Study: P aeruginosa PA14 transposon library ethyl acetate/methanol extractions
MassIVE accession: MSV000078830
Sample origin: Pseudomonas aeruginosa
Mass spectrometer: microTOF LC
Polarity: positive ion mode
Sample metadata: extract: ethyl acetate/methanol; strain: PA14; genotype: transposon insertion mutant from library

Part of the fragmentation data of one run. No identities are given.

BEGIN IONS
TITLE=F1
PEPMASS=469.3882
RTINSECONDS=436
469.3867 999
172.1183 137
368.3486 128
116.0529 124
311.2959 69
286.0334 56
322.9333 35
369.3708 30
375.6694 28
328.3272 27
218.0760 24
241.2022 24
266.0963 24
312.0870 22
178.1071 20
467.3974 17
312.2845 16
END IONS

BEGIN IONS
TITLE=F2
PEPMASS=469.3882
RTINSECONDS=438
469.3897 999
172.1151 476
116.0510 308
329.3291 118
368.3533 118
149.9449 98
174.1195 85
330.3282 83
95.0840 78
86.0667 68
310.2986 68
148.1163 65
312.3004 65
173.1233 63
171.0163 58
311.2874 58
467.2630 58
266.1062 55
END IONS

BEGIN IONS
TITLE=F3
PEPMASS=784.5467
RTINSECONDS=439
122.0968 999
123.0948 134
124.0871 116
495.2771 53
118.0882 39
END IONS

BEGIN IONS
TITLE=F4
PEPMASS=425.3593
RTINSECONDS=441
423.3268 999
358.1392 161
187.1166 95
377.3897 92
301.2941 72
93.0691 66
394.2913 66
408.3022 60
226.2372 58
375.2259 58
422.3003 58
364.2324 55
392.2688 55
407.3088 37
END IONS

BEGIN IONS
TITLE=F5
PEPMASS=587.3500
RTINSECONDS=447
419.1590 999
385.1723 304
421.1546 293
420.1583 228
373.1743 213
374.1708 142
358.1541 115
386.1755 94
153.1229 88
242.0642 82
147.9770 64
185.0380 64
278.0922 64
375.1568 62
225.0586 59
387.1745 59
584.3601 59
107.9671 57
END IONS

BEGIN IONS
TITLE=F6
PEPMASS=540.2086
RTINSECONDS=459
172.1139 999
335.1021 283
286.1797 254
116.0544 246
537.4105 175
301.2208 137
117.0509 125
148.0845 125
218.9035 108
174.1154 100
205.0957 92
372.0225 92
258.1484 87
302.2321 83
331.1726 79
END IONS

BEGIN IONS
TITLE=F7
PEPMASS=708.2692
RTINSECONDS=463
667.2383 999
668.2474 433
669.2338 371
651.1987 156
670.2297 131
653.2102 100
685.2401 95
383.0867 74
333.0538 65
399.0894 65
463.0594 63
317.0360 58
433.1246 52
435.1344 47
595.1408 45
260.1681 43
652.2159 43
409.0938 41
END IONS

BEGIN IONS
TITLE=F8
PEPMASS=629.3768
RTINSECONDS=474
629.3737 999
294.1426 120
627.5342 111
431.3693 78
495.1383 75
626.3156 72
626.5618 68
519.2964 65
END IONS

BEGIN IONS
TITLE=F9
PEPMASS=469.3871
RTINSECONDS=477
368.3482 999
311.2912 875
369.3550 457
172.1155 362
312.2911 252
328.3258 172
102.0908 163
286.0346 133
412.3631 80
350.3397 77
111.1156 75
370.2156 75
123.1137 72
149.1343 72
116.0469 69
128.1069 69
287.1676 66
427.2639 66
END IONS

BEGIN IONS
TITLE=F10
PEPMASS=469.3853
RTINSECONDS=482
368.3532 999
311.2947 491
172.1159 382
328.3236 120
287.1724 98
116.0578 95
317.3104 95
369.3541 93
315.1229 91
288.1731 84
287.0273 67
338.3115 60
413.3734 58
358.0651 53
286.0454 51
421.3426 49
184.1630 47
467.2769 44
END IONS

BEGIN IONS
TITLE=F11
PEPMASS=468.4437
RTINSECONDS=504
368.3546 999
311.2963 636
369.3498 392
328.3199 256
172.1098 133
184.1714 120
348.3260 117
311.2084 107
466.4225 94
316.9128 84
314.2970 81
370.3637 81
272.2024 78
437.1221 78
354.3354 75
312.3041 71
330.3394 71
450.4149 71
END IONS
